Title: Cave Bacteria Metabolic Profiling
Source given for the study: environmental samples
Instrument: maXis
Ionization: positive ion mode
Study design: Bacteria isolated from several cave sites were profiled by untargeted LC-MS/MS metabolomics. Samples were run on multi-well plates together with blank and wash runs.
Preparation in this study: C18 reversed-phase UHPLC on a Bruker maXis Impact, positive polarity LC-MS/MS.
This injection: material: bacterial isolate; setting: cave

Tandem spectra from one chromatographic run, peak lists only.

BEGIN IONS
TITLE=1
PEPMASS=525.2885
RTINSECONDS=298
123.0509 72
128.9885 79
143.0824 69
165.0729 77
171.0746 80
172.1002 70
212.0795 72
214.9201 79
232.0939 70
234.0817 82
253.1213 72
266.8802 89
285.1302 76
293.9615 75
298.8932 70
318.0580 72
319.1685 79
324.9690 80
328.1013 72
334.1782 75
345.0134 94
362.1804 75
368.2203 71
380.1864 71
383.0756 72
401.0858 74
411.0315 72
417.4480 87
421.1521 79
436.0821 74
494.8586 71
506.9728 70
516.2167 77
519.7954 79
523.2885 71
525.2894 999
END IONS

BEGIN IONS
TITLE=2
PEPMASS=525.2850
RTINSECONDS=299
92.0186 76
129.1015 71
139.0946 79
156.0737 76
158.0803 73
160.0975 74
173.0955 164
183.0767 97
197.1260 96
231.0685 91
231.1047 84
239.0837 71
254.1344 80
258.1556 84
267.0329 82
267.1044 75
267.1271 75
269.1419 85
279.0507 73
288.1119 80
289.0194 71
290.0722 76
306.9437 76
317.0343 75
330.8616 71
337.1142 75
337.9498 86
385.6555 81
397.4832 75
419.4487 96
425.3111 76
427.3058 80
458.0155 73
470.1814 82
489.4258 84
525.2868 999
END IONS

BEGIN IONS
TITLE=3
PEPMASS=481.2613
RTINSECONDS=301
127.9541 77
130.0833 89
155.0941 72
168.0845 77
186.1080 74
204.9408 71
222.0713 82
227.0607 73
238.8866 83
241.1347 76
249.1549 69
251.1166 71
251.1553 77
257.0977 103
261.1050 74
263.9199 72
269.0469 84
271.0963 95
272.8752 92
283.1327 76
285.9459 109
291.1255 83
306.1010 89
325.1333 78
337.1056 76
343.6739 72
357.0381 79
371.1358 74
374.7981 77
378.0725 97
379.1903 86
385.0149 82
427.8528 78
463.2451 73
476.6681 78
481.2612 999
END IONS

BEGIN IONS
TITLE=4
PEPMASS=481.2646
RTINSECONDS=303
98.9852 85
115.9564 85
120.0787 79
130.0900 72
162.0927 90
185.0962 77
194.9850 80
203.0327 95
212.1020 82
219.0157 103
223.0793 75
233.1865 105
234.8633 84
239.2459 85
243.9515 79
247.1130 75
247.9950 80
253.0952 98
254.1027 109
256.9012 75
273.0555 74
285.1394 74
286.0531 79
294.9738 77
318.9794 76
319.9316 82
323.2003 84
345.7809 74
354.6716 81
379.0312 81
398.3622 76
420.1941 98
436.7161 80
463.1376 76
472.2597 87
481.2592 999
END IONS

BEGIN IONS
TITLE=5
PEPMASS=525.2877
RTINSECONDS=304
84.0472 104
116.0701 143
129.1002 100
158.0879 103
169.1402 83
183.1516 85
186.1165 89
197.1291 86
250.1539 85
256.2312 145
269.1871 92
270.8235 85
271.0525 92
272.8358 83
279.1099 107
282.1368 90
292.2050 87
305.1401 87
315.0751 81
316.0646 89
320.8677 95
327.1436 95
337.1566 82
338.1929 89
344.8799 82
349.9707 108
354.0433 90
366.9848 96
386.8659 89
410.0319 95
410.8777 94
420.0914 82
437.8473 85
443.4470 94
506.2784 87
525.2859 999
END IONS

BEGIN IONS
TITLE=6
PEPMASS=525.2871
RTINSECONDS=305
49.9101 81
139.0404 88
158.0815 82
169.9970 93
172.0974 82
184.1565 84
199.0645 92
201.8846 92
202.0965 81
209.0849 92
225.1209 84
252.2077 92
265.1420 82
271.0624 119
283.0792 88
287.0832 86
308.9559 82
319.1609 88
320.0600 96
337.1458 99
346.0919 96
353.0790 115
362.9936 88
365.2049 107
369.1777 82
379.6705 86
391.0056 100
396.8367 100
396.9001 89
401.9973 84
409.1590 152
425.2324 93
449.4658 104
512.3436 93
523.4777 104
525.2849 999
END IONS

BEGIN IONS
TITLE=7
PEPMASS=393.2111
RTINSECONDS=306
55.8949 130
84.9591 150
86.0970 163
87.0402 150
114.9165 148
119.0725 141
146.0578 159
167.0193 137
169.0394 130
172.0924 148
173.0141 135
173.9986 132
175.0254 135
181.0674 156
182.0021 130
185.0110 165
190.0356 159
196.0804 143
223.0410 180
226.9948 139
238.1007 154
267.0793 148
303.1900 132
310.1590 154
310.8841 145
311.1609 132
311.2452 185
313.2157 135
314.8255 172
320.9675 176
337.1954 139
347.1784 163
359.0354 139
377.8329 152
388.6861 169
393.2084 999
END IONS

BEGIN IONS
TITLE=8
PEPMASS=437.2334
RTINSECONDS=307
86.0564 141
95.0636 164
126.9667 103
129.1035 252
134.0627 105
139.1131 113
152.0690 103
165.1058 123
172.0952 247
179.9617 110
188.9238 110
194.0178 114
197.1368 101
200.9424 119
204.0567 110
211.1509 103
213.0616 118
223.1501 103
223.9711 103
242.9221 128
243.9798 106
253.0292 111
271.1409 103
280.1440 226
282.9621 110
291.0308 108
297.0843 126
308.1458 116
311.2029 105
312.1085 101
331.1792 119
336.7152 111
343.6812 111
371.0631 105
435.2225 111
437.2360 999
END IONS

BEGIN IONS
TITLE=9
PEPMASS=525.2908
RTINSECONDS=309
109.0980 67
129.1036 83
132.9947 61
166.0498 69
167.1145 59
172.1030 60
181.1076 67
195.0687 64
203.2371 78
222.9699 74
223.9951 59
227.0609 60
238.2267 74
241.0670 63
241.1503 61
256.2280 67
261.9153 75
262.0247 68
267.1171 73
294.8412 60
298.9685 66
300.0212 60
317.1649 62
337.0000 63
345.9035 62
380.9966 61
382.0993 65
388.0400 60
408.7091 60
409.2174 60
430.0999 66
441.3193 70
486.4176 60
492.2703 66
516.2997 63
525.2847 999
END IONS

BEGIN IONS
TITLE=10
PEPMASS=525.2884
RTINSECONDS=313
50.9719 108
114.0894 92
140.9978 88
157.0538 119
162.1010 85
168.0953 92
170.0882 109
174.0516 91
185.1023 104
190.0995 95
193.0946 90
197.1206 154
217.0851 106
223.0950 104
256.2494 84
259.1053 104
269.1389 88
271.0598 84
287.1143 87
299.9409 92
301.1556 106
302.0843 105
340.6817 90
341.9707 102
400.1591 87
402.1977 133
407.0679 92
410.9836 84
444.0890 97
444.2230 106
462.9427 90
465.2165 94
482.2887 85
484.1852 109
522.4960 88
525.2916 999
END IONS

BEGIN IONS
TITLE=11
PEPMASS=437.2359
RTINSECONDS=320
86.0971 120
140.0715 101
149.8200 99
158.0811 93
167.0890 93
174.8522 104
179.0299 96
190.0871 98
200.0167 120
207.0724 102
208.0031 119
209.1428 101
219.0310 104
235.0434 122
239.0899 94
245.1086 101
253.0739 101
256.1442 104
267.1433 124
270.8011 114
277.0883 114
287.1915 102
290.1703 120
291.1633 109
312.9947 94
314.1527 106
318.1269 96
318.9626 122
334.0656 96
341.2356 111
365.9999 107
373.0307 104
382.1230 96
388.7299 112
398.7087 119
437.2374 999
END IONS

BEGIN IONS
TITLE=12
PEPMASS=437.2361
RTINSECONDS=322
107.0460 91
129.0999 97
136.9296 94
149.0228 89
175.0333 91
180.0658 104
193.0196 97
195.1158 92
208.1347 106
229.0691 92
230.2530 91
233.1046 94
234.1240 101
242.0771 100
246.0615 109
247.0353 97
247.0822 115
249.1048 145
249.1487 101
255.1363 95
257.1342 92
269.1285 91
295.0118 92
309.1412 95
320.1312 104
320.2095 98
327.1438 89
334.9449 98
345.9256 101
363.1490 91
366.1097 94
370.9790 95
371.2164 109
375.1717 92
383.1723 97
437.2389 999
END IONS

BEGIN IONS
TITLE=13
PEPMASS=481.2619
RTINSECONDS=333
51.9242 54
84.0454 59
107.9756 78
141.0234 54
161.1378 60
165.0880 55
168.9516 61
172.0930 116
196.9025 59
198.9917 57
200.0502 55
209.0649 61
239.1664 58
252.9407 55
253.1210 61
254.0985 56
259.1655 56
262.0214 71
268.2032 62
269.1579 55
288.1182 72
289.1246 59
299.0818 55
303.8897 61
325.9727 59
332.0952 64
345.1275 55
352.0490 62
352.1199 66
405.1802 57
418.2358 59
420.4094 57
433.2137 58
479.2410 57
479.3392 56
481.2624 999
END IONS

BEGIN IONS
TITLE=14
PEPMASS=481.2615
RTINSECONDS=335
69.0343 88
87.0445 82
90.9764 90
97.0643 71
110.9758 83
169.0109 81
172.0960 170
203.9885 78
209.0791 73
227.0546 72
237.0558 78
241.1407 134
250.9433 71
254.0979 161
270.1172 70
278.0879 82
288.0572 71
295.0900 69
301.9658 79
307.0057 70
308.1387 69
331.0199 78
342.1350 70
363.0350 84
366.8057 72
386.1818 87
389.8630 78
399.1008 69
406.0845 71
413.2743 77
424.0770 77
425.2035 70
450.9924 76
455.1728 77
479.4843 69
481.2599 999
END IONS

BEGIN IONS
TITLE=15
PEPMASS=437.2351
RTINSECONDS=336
86.0581 89
125.9405 71
141.9950 88
143.9821 73
158.1162 121
158.9923 84
181.0751 82
183.0358 70
186.9207 80
192.9557 75
201.0210 77
207.0317 69
232.0145 84
245.1483 69
248.1264 86
251.1604 94
254.9867 86
255.0311 83
259.1052 78
278.1274 87
295.1939 72
296.8921 69
297.1353 69
299.0057 80
299.0970 95
303.1478 67
308.9904 72
309.2211 81
320.1022 80
327.1324 77
330.1883 71
345.8843 73
378.0565 77
382.4327 70
387.2017 93
437.2341 999
END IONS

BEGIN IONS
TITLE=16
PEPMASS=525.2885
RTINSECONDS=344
102.0525 76
113.0110 81
120.0855 105
121.0634 75
121.0853 94
129.0562 83
130.0880 74
145.0866 75
151.0194 75
164.9272 77
170.0646 103
172.0950 183
185.1696 87
186.0941 75
198.0871 88
207.1237 74
214.0931 75
275.1064 74
280.1506 76
293.1269 76
293.2174 84
296.1877 75
317.1065 81
324.0915 74
329.0739 75
329.1713 90
339.0357 74
341.1803 74
368.2048 102
373.2377 81
380.9540 77
426.7632 82
443.0625 80
485.4756 95
497.5993 96
525.2885 999
END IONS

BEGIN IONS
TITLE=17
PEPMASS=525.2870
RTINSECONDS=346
84.0764 70
86.0970 84
129.0990 72
145.0602 75
159.0101 69
159.0352 73
218.1256 86
219.0867 72
230.1535 79
237.0346 72
243.0090 83
251.9743 73
254.1150 77
256.2253 101
260.1008 73
261.0988 77
287.0661 80
290.2004 87
304.0700 80
314.2158 76
334.0252 75
344.9761 91
348.1920 75
361.2272 76
365.9234 72
374.1527 76
386.0845 97
419.2060 75
446.0212 103
454.1899 73
460.1274 70
492.1952 70
500.4676 75
505.1210 80
522.6130 80
525.2871 999
END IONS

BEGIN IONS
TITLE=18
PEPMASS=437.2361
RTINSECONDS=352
94.0644 80
110.9734 217
121.0525 78
128.1208 76
130.0860 146
131.0875 146
141.9552 79
145.1032 79
154.9433 91
164.9171 84
165.0218 85
168.0951 83
174.0828 100
199.0199 85
203.0531 85
205.0607 88
212.0912 255
213.0155 74
213.0940 162
237.1145 74
245.1117 80
249.1082 194
256.0201 75
287.1207 74
291.0986 84
298.9275 76
300.8242 85
327.2089 75
331.9543 75
351.1065 85
353.1767 109
385.1559 98
400.3735 78
406.0614 106
421.2622 87
437.2381 999
END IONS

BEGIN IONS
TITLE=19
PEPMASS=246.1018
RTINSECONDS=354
84.0912 92
107.0462 78
110.9756 999
114.9658 75
120.0879 78
121.9883 78
122.9673 81
124.9947 95
128.8690 74
128.9872 312
129.0225 110
130.0882 94
134.0653 128
136.0799 99
136.8857 85
139.0548 110
146.9050 97
146.9952 200
147.0819 94
153.0884 100
155.0350 72
156.9891 92
161.0654 100
165.0146 133
171.0226 89
172.0224 111
182.9907 95
183.0099 85
189.0582 91
199.1042 80
199.1491 75
200.9175 75
201.0056 161
207.0497 80
233.0460 78
239.0962 83
END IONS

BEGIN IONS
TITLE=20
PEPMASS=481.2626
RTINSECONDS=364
84.0454 79
110.9746 63
126.9555 72
167.1452 63
172.0960 224
173.0934 77
173.1125 78
203.0159 72
211.0700 71
213.0140 91
223.2043 73
224.0455 73
238.0823 84
241.0699 71
248.8976 65
249.1025 116
251.2489 65
254.0995 164
265.0222 75
265.1301 98
266.9187 63
268.1151 119
283.0925 71
284.0130 84
299.1677 63
303.2004 70
310.9927 65
311.2522 64
317.0620 65
325.1333 71
326.8884 66
340.1599 82
359.2501 71
385.2450 66
438.0594 69
481.2612 999
END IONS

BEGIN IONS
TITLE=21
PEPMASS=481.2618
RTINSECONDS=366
84.9609 108
99.0566 64
144.0945 67
144.9548 66
172.0999 149
183.0145 62
183.0468 62
184.9829 67
186.9780 69
206.0093 70
212.0849 71
214.9237 67
228.1013 73
235.1622 72
236.9275 67
249.1594 70
252.0342 77
253.1525 68
254.0993 173
256.1311 66
269.1480 64
269.8888 67
281.1661 91
287.1068 81
288.3443 77
299.0749 66
310.0716 81
322.0689 66
324.8324 66
329.0376 82
346.9948 63
350.9756 76
401.2802 84
415.0506 80
419.3462 64
481.2615 999
END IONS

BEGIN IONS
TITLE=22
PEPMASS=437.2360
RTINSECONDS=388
91.0545 87
113.8834 76
114.9785 75
135.0383 104
137.0554 79
151.1098 90
158.0842 90
161.0169 79
163.1325 78
164.0732 83
172.0955 136
175.0309 84
176.0871 90
189.0061 83
215.1037 79
219.0722 87
225.0348 76
234.9828 90
243.1053 83
249.1147 83
255.8198 75
274.8791 76
275.9545 90
276.0767 75
277.1247 104
284.1174 76
286.0069 91
299.0685 84
314.1492 75
315.0482 82
363.1608 79
369.0790 83
378.1764 114
388.9140 79
389.2081 76
437.2376 999
END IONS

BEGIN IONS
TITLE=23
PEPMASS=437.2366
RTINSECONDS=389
87.0440 100
110.0719 71
113.9958 104
121.1028 73
142.0782 71
146.9963 73
148.9865 82
157.0810 82
158.0831 71
158.9951 101
165.0727 81
166.1164 73
181.1237 91
183.0093 81
183.0442 77
194.9494 77
194.9743 74
212.0926 101
220.8970 86
248.0112 82
252.0764 78
257.1471 73
283.0861 94
287.0161 83
298.9823 92
300.1142 107
313.0893 75
321.0995 84
335.0797 74
335.2107 77
354.8895 78
359.2127 83
362.1120 82
362.1877 74
367.0994 78
437.2372 999
END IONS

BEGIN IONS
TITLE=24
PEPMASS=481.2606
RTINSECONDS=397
69.0708 59
112.0726 57
129.0969 68
136.9367 57
138.0485 58
172.0976 126
179.1176 57
186.1122 115
199.0984 55
233.1367 53
242.8357 53
260.1331 53
270.9220 65
279.1336 64
292.2021 56
301.1759 55
305.6911 59
323.0475 57
324.8328 54
328.1552 55
329.0819 59
350.1795 55
359.2280 59
360.2459 57
365.1522 65
372.0943 65
373.2494 63
374.0255 63
388.9845 59
393.1947 66
393.8019 69
404.8845 59
414.1485 58
425.2248 63
433.0073 84
481.2617 999
END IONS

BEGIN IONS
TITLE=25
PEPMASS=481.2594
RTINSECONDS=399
64.0237 71
69.0394 79
114.9700 86
140.0739 89
156.0315 84
158.1042 73
161.0598 82
164.1496 71
165.0682 77
170.0803 73
172.0983 171
175.1335 96
186.1150 71
211.1455 85
219.1075 87
234.9889 93
236.0719 73
244.0858 74
254.0939 87
263.9720 77
265.1450 81
267.8618 75
271.0792 75
271.7243 75
277.1280 73
285.9733 76
300.8828 80
309.1801 73
315.1929 76
327.1802 93
352.0756 81
398.8318 80
473.0823 84
478.3891 73
479.2488 87
481.2610 999
END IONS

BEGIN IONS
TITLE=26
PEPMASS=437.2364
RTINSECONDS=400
107.0502 57
108.9092 61
129.1104 84
130.0857 54
141.9835 53
148.0912 66
158.0766 55
164.9374 64
172.1030 67
199.0675 57
208.9903 53
209.0191 56
233.1154 74
240.0250 56
240.0866 59
246.1147 55
246.1365 58
255.1683 65
299.1920 56
299.2540 71
307.9962 65
317.1296 59
318.1074 81
319.1487 91
341.2317 55
345.2070 64
346.1801 91
360.1892 59
362.2596 57
385.8504 65
394.2161 71
395.1639 54
434.2200 62
435.2162 121
435.3266 58
437.2356 999
END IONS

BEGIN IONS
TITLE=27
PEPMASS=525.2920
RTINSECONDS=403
66.0483 65
109.1014 77
120.0871 129
123.1149 66
150.0999 63
155.1142 54
159.9693 63
164.9273 53
172.1016 89
189.1236 60
200.1095 55
201.1175 61
203.1494 66
209.1399 88
225.0736 60
248.0145 66
252.1356 64
254.0990 84
289.0709 62
299.0960 54
317.1405 54
329.0886 54
335.0254 56
344.0136 58
373.2380 59
381.2220 60
382.9978 55
400.6997 64
404.2649 55
417.0298 67
417.1151 55
467.1303 58
485.2132 58
523.1954 68
523.4885 88
525.2878 999
END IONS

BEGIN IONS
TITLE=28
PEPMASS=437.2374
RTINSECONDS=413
87.0515 74
112.1127 89
123.0797 66
123.1127 72
130.0858 76
139.9963 76
141.1629 72
158.9652 72
159.0831 83
162.0856 90
171.1396 87
178.0439 69
189.0608 80
212.0897 78
212.1172 69
236.8789 80
243.2263 81
247.0857 73
268.1124 93
270.9484 69
281.2566 82
285.1537 78
286.1516 78
295.1352 68
308.1813 73
320.1673 83
327.2234 85
339.0800 78
345.2314 113
346.2516 85
354.1750 85
368.2242 72
380.3141 76
383.1651 81
383.8230 70
437.2371 999
END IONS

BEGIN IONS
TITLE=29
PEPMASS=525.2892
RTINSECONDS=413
115.9654 61
120.0813 68
128.9524 66
130.0654 58
131.0648 58
137.1346 56
169.1302 55
172.0948 104
184.0732 57
200.1039 71
202.1308 57
209.0911 58
217.0000 68
225.2168 72
229.9820 68
238.2147 57
248.1554 65
254.1035 62
262.9267 62
280.1342 70
286.1650 69
289.1216 71
289.2163 57
289.9910 62
297.2151 63
327.9537 77
329.0778 68
333.0963 63
343.1478 58
387.2264 58
405.1608 65
413.6998 62
416.4334 56
467.1991 84
478.8197 56
525.2896 999
END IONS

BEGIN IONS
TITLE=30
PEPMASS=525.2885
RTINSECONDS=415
96.0897 74
116.0746 68
121.0657 80
124.1117 81
136.9321 85
137.1276 68
140.0363 119
152.9456 80
172.1031 79
192.1509 94
220.0764 73
222.1250 74
234.0240 69
238.0828 68
244.1013 75
255.0351 90
261.1120 75
287.0029 75
297.1500 105
299.0479 71
307.0900 88
309.0369 76
331.1907 69
341.2007 80
355.2157 70
371.2169 85
412.0034 73
424.6923 93
426.8087 93
457.0461 74
466.2929 69
486.2778 69
494.6730 78
499.1129 74
523.4684 184
525.2893 999
END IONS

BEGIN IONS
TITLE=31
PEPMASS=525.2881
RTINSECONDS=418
90.9784 76
120.8929 77
128.9613 79
137.1298 84
170.9939 72
172.0960 84
213.1547 72
217.0379 79
223.0560 82
227.0610 69
240.0804 67
250.8901 73
251.1452 94
253.1053 78
254.1025 67
262.9007 79
270.0229 75
278.1248 80
291.1801 72
295.1110 77
297.1703 76
299.2024 82
303.1384 92
315.2351 98
327.2243 73
329.1863 90
341.2244 69
345.9073 75
370.9831 67
404.0249 68
424.1759 67
425.0525 69
437.1576 69
523.2682 92
523.4745 85
525.2884 999
END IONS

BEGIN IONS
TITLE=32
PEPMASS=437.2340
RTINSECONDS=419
116.0724 90
150.0683 74
151.0464 74
158.0768 60
158.9627 81
164.0020 76
165.1240 80
172.0979 60
188.0509 86
196.1309 76
200.1405 60
209.0853 69
214.8735 63
221.1396 63
233.1096 70
237.0656 66
238.0675 84
243.9243 65
245.1273 84
250.0567 80
268.1776 63
272.9053 65
290.1264 86
301.1726 72
307.1040 69
314.8931 62
329.2113 66
333.0382 90
343.6672 91
356.0067 84
359.1190 76
365.8517 63
373.9681 61
413.2269 62
418.3340 74
437.2385 999
END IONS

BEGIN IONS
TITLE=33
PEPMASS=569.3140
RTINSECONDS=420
146.1109 135
158.9251 92
158.9677 115
172.0988 348
185.1049 114
191.0283 119
192.9509 105
204.0713 106
210.9665 92
255.1113 112
264.9128 103
270.0591 128
276.1560 137
287.1511 119
310.8847 96
311.1827 115
315.1957 126
317.1087 119
325.0838 106
339.1605 119
349.2653 103
357.1553 119
365.1419 122
365.1866 96
373.2227 115
375.2377 106
392.9072 112
397.1544 110
426.2791 98
434.1872 130
436.1943 124
448.2917 98
452.0242 94
461.5277 103
524.8428 98
569.3124 999
END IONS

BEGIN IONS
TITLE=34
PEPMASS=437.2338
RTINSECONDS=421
95.0891 110
100.0863 61
119.0859 124
131.0854 52
151.1149 57
158.0818 102
159.9820 62
171.0306 54
172.0972 80
183.0741 57
184.0572 57
198.1462 63
201.1656 52
205.0694 55
212.0897 88
237.1851 72
240.1578 51
241.0798 53
242.9693 56
258.1143 50
273.1387 52
295.1252 53
313.1462 62
316.3023 59
329.2043 57
331.1150 58
331.2493 63
335.2150 67
336.0125 64
344.2094 62
371.2019 59
379.2068 51
389.2164 72
395.1250 55
435.2444 75
437.2359 999
END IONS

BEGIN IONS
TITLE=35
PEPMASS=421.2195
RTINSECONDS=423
60.9705 61
71.9382 67
126.9647 58
136.9391 85
144.1114 59
149.1445 68
158.0592 66
158.0767 67
159.0053 63
160.0925 57
167.0761 59
172.0979 69
174.9915 75
186.0715 64
191.0008 58
191.9828 62
192.9543 66
212.0881 61
215.0308 78
218.9692 56
229.1958 61
267.1140 139
300.8104 62
303.1767 58
321.1415 60
329.0561 86
329.1787 58
330.8723 68
341.2523 66
349.1826 153
372.2171 58
374.1871 66
383.2584 86
387.9424 78
405.1766 70
421.2209 999
END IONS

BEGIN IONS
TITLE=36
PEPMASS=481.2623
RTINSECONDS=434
90.9767 59
95.0794 65
109.1004 61
117.0791 58
136.9337 80
138.0674 61
141.0544 66
156.0615 65
158.0844 57
160.1153 64
164.9148 58
172.1017 118
203.0647 59
206.0813 67
230.0787 57
235.1690 62
257.7313 58
259.0894 53
266.1569 57
269.1161 54
276.1200 63
277.2153 57
301.1381 54
302.7792 67
324.1494 53
325.1845 62
343.1555 53
349.1356 62
373.1655 58
374.2299 69
379.2224 62
380.8461 64
383.1461 63
435.3358 58
437.1626 55
481.2653 999
END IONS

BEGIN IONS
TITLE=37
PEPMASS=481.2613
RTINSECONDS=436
87.0461 58
96.9043 61
123.0269 58
135.1193 57
137.0975 63
158.8978 65
164.9382 65
172.0986 174
186.1261 78
191.0725 69
191.1879 77
197.1346 61
203.0265 73
205.0609 62
211.1516 74
218.9254 69
221.0039 68
225.1186 80
255.1148 71
265.1501 60
274.9388 62
279.2071 62
281.1836 61
286.0813 75
288.9429 61
309.2819 57
317.2400 70
337.1468 59
344.0288 63
359.2437 59
384.2480 60
389.8128 85
393.1993 73
478.4419 59
479.3119 62
481.2619 999
END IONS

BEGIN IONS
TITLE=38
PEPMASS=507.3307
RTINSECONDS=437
83.0843 74
111.0398 53
123.0312 62
132.0978 59
139.0688 53
142.0856 49
157.9894 56
171.0641 47
172.0459 57
184.1164 48
204.9469 48
211.0978 47
230.1147 47
236.9157 56
250.1134 46
250.1762 48
254.0998 46
267.8912 54
301.1439 83
312.3340 53
319.2220 54
325.1413 70
330.2509 49
330.8328 55
352.2810 58
356.9451 58
361.1863 61
376.2397 65
381.1655 51
389.8110 70
408.7177 50
421.2126 103
472.7929 55
479.2942 53
504.8181 55
507.3298 999
END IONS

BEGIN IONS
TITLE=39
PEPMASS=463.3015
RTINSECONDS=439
109.0981 88
111.0418 87
117.9733 78
127.0341 96
130.0880 81
140.0714 77
142.0570 87
159.0529 87
164.9349 113
172.0949 84
190.0158 71
196.0974 71
207.9428 77
215.0844 83
221.1808 88
223.1570 78
240.0858 116
244.0142 73
252.1259 101
257.1089 83
274.1544 131
277.2139 90
299.0580 74
328.1515 84
328.2487 74
337.1608 88
341.1657 80
355.0881 114
371.2206 87
377.1961 118
389.2119 80
397.2056 84
402.2050 94
418.1995 98
450.6893 77
463.3035 999
END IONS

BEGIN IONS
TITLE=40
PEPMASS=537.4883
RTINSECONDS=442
47.9415 90
88.0243 103
102.0923 173
109.0995 83
123.1140 207
128.0737 98
130.0655 122
144.0662 106
158.0119 87
158.0894 86
172.0953 141
173.1401 89
199.0033 89
207.2156 96
223.0237 83
224.1086 93
259.2684 87
276.1331 112
283.2625 705
284.2655 87
289.0813 86
298.1722 103
300.2859 84
301.1346 205
334.1240 87
340.3210 999
340.3992 84
341.1477 87
341.3254 176
349.2692 118
366.3318 135
394.0115 118
415.2216 93
445.7996 175
470.8931 92
537.4918 96
END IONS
